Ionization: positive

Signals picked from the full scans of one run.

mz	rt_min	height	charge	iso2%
778.795	0.72	4.2e1	-	-
129.034	0.73	1.7e2	-	-
512.883	0.73	1.7e2	-	-
428.897	0.73	1.4e2	-	-
540.880	0.73	1.4e2	-	-
402.907	0.73	1.4e2	-	-
626.865	0.73	1.3e2	-	-
657.853	0.73	1.3e2	-	-
542.876	0.73	1.3e2	-	-
427.900	0.73	1.2e2	-	-
216.950	0.73	1.1e2	-	-
645.842	0.73	1.0e2	-	-
627.861	0.73	9.8e1	-	-
541.882	0.73	9.7e1	-	-
466.877	0.73	9.1e1	-	-
413.872	0.73	8.7e1	-	-
900.790	0.73	8.5e1	-	-
758.811	0.73	8.4e1	1	76
816.784	0.73	8.2e1	-	-
786.810	0.73	8.2e1	-	-
801.801	0.73	8.0e1	-	-
728.820	0.73	7.8e1	-	-
612.880	0.73	7.7e1	-	-
629.856	0.73	7.7e1	-	-
788.794	0.73	7.2e1	-	-
773.812	0.73	7.2e1	-	-
616.843	0.73	7.1e1	-	-
684.818	0.73	6.9e1	-	-
729.812	0.73	6.8e1	-	-
418.885	0.73	6.7e1	-	-
630.850	0.73	6.4e1	-	-
689.816	0.73	6.3e1	-	-
872.790	0.73	6.3e1	-	-
296.941	0.73	6.2e1	-	-
524.900	0.73	5.9e1	-	-
486.879	0.73	5.4e1	-	-
585.886	0.73	5.3e1	-	-
771.818	0.73	5.3e1	-	-
830.783	0.73	5.3e1	-	-
858.790	0.73	5.2e1	-	-
622.833	0.73	5.2e1	-	-
497.909	0.73	5.1e1	-	-
781.798	0.73	5.0e1	-	-
832.768	0.73	4.6e1	-	-
862.778	0.73	4.4e1	-	-
679.813	0.73	4.2e1	-	-
302.898	0.73	4.1e1	-	-
791.795	0.73	4.1e1	-	-
735.809	0.73	3.9e1	-	-
686.818	0.74	1.7e2	1	63
416.880	0.74	1.7e2	1	-
239.965	0.74	1.6e2	-	-
344.874	0.74	1.4e2	-	-
659.833	0.74	9.7e1	-	-
284.923	0.74	9.5e1	-	-
660.828	0.74	9.2e1	-	-
598.854	0.74	9.1e1	-	-
774.800	0.74	9.0e1	1	-
674.825	0.74	8.4e1	-	-
330.901	0.74	8.2e1	-	-
607.852	0.74	8.2e1	-	-
130.022	0.74	8.0e1	-	-
599.864	0.74	8.0e1	-	-
902.770	0.74	7.5e1	1	62
460.854	0.74	7.4e1	-	-
610.872	0.74	7.4e1	-	-
704.806	0.74	6.9e1	-	-
474.835	0.74	6.6e1	-	-
676.810	0.74	6.3e1	-	-
662.824	0.74	6.0e1	-	-
615.842	0.74	6.0e1	-	-
924.758	0.74	5.2e1	-	-
736.813	0.74	5.0e1	-	-
762.787	0.74	4.8e1	-	-
113.012	0.74	4.7e1	-	-
846.781	0.74	4.7e1	-	-
720.799	0.74	4.3e1	-	-
912.758	0.74	4.2e1	-	-
467.881	0.74	5.1e1	-	-
873.777	0.74	4.6e1	-	-
946.747	0.74	4.4e1	-	-
782.796	0.74	4.3e1	-	-
836.779	0.74	4.3e1	-	-
794.785	0.74	3.9e1	-	-
809.778	0.74	3.5e1	-	-
114.104	0.75	1.3e2	-	-
830.604	0.79	1.6e2	-	-
658.712	0.79	1.2e2	-	-
574.751	0.79	1.1e2	-	-
291.852	0.80	1.7e2	-	-
616.674	0.80	1.5e2	-	-
1048.496	0.80	1.3e2	-	-
528.756	0.80	1.2e2	-	-
910.601	0.80	1.1e2	-	-
832.610	0.80	1.0e2	-	-
558.841	0.81	1.5e2	-	-
414.747	0.84	1.5e2	-	-
313.799	0.84	8.1e1	-	-
817.674	0.84	4.8e1	-	-
104.407	0.85	1.7e2	-	-
858.694	0.85	1.4e2	-	-
120.066	0.85	1.1e2	-	-
270.200	0.85	1.0e2	-	-
759.730	0.85	9.9e1	-	-
959.645	0.85	8.5e1	-	-
104.762	0.85	7.8e1	-	-
766.691	0.85	7.0e1	-	-
353.923	0.85	1.7e2	-	-
454.875	0.85	1.4e2	-	-
757.733	0.85	1.3e2	-	-
656.785	0.85	1.3e2	-	-
102.055	0.85	1.1e2	-	-
555.824	0.85	1.1e2	-	-
223.973	0.85	7.9e1	-	-
658.777	0.85	7.4e1	-	-
324.926	0.85	6.7e1	-	-
214.058	0.85	6.5e1	-	-
215.017	0.86	1.5e2	-	-
456.872	0.86	5.2e1	-	-
455.119	0.87	6.2e1	-	-
908.269	0.88	6.2e1	-	-
353.082	0.89	1.7e2	-	-
174.893	0.89	6.1e1	-	-
297.082	0.89	6.0e1	-	-
302.024	0.90	1.2e2	-	-
131.056	0.91	7.0e1	-	-
991.993	0.91	1.5e2	-	-
622.080	0.91	1.3e2	-	-
842.080	0.91	7.3e1	-	-
448.167	0.91	5.5e1	-	-
1317.090	0.91	5.2e1	-	-
337.088	0.91	5.0e1	-	-
246.059	0.91	4.5e1	-	-
513.119	0.91	3.7e1	-	-
497.992	0.92	1.7e2	-	-
974.973	0.92	1.7e2	1	-
527.984	0.92	1.4e2	-	-
871.054	0.92	1.2e2	-	-
857.075	0.92	1.1e2	-	-
608.066	0.92	9.1e1	-	-
491.167	0.92	7.9e1	-	-
249.037	0.92	7.8e1	-	-
1331.095	0.92	6.9e1	-	-
464.003	0.92	6.5e1	-	-
1467.994	0.92	6.1e1	-	-
609.071	0.92	5.9e1	-	-
1428.035	0.92	5.5e1	-	-
1452.028	0.92	4.4e1	-	-
134.047	0.93	1.0e2	-	-
992.975	0.93	1.0e2	-	-
177.053	0.93	9.6e1	-	-
623.074	0.93	9.3e1	-	-
1465.998	0.93	8.9e1	-	-
499.112	0.93	7.8e1	-	-
490.024	0.93	7.4e1	-	-
1098.060	0.93	7.4e1	-	-
1410.052	0.93	7.3e1	-	-
332.132	0.93	6.9e1	-	-
313.955	0.93	5.9e1	-	-
940.023	0.93	4.8e1	-	-
567.133	0.93	4.3e1	-	-
1061.108	0.93	4.2e1	-	-
785.098	0.94	1.6e2	1	-
410.070	0.94	1.4e2	-	-
953.010	0.94	1.4e2	1	-
233.999	0.94	1.3e2	-	-
746.143	0.94	1.1e2	-	-
938.035	0.94	1.1e2	-	-
1258.102	0.94	8.7e1	-	-
348.066	0.94	7.8e1	-	-
304.149	0.94	7.6e1	-	-
719.100	0.94	6.7e1	-	-
233.059	0.94	6.4e1	-	-
873.059	0.94	6.2e1	1	-
1083.082	0.94	4.9e1	-	-
1430.030	0.94	4.5e1	-	-
157.015	0.94	3.8e1	-	-
189.039	0.95	6.4e1	-	-
965.993	0.95	5.7e1	-	-
801.061	0.95	5.5e1	-	-
1120.161	0.95	4.4e1	-	-
115.039	0.95	4.3e1	-	-
611.060	0.95	3.8e1	-	-
130.087	0.96	7.1e1	-	-
967.980	0.96	6.9e1	-	-
281.050	0.96	4.4e1	-	-
157.012	0.96	4.4e1	-	-
1050.073	0.96	4.2e1	-	-
1045.135	0.96	3.9e1	-	-
1446.012	0.96	3.8e1	-	-
966.981	0.97	1.6e2	1	-
556.126	0.97	9.4e1	-	-
939.016	0.97	9.1e1	-	-
921.023	0.97	8.9e1	-	-
372.113	0.97	6.9e1	-	-
741.198	0.97	5.9e1	-	-
674.032	0.97	5.7e1	-	-
806.140	0.97	5.6e1	-	-
922.012	0.97	5.2e1	-	-
824.079	0.97	5.1e1	-	-
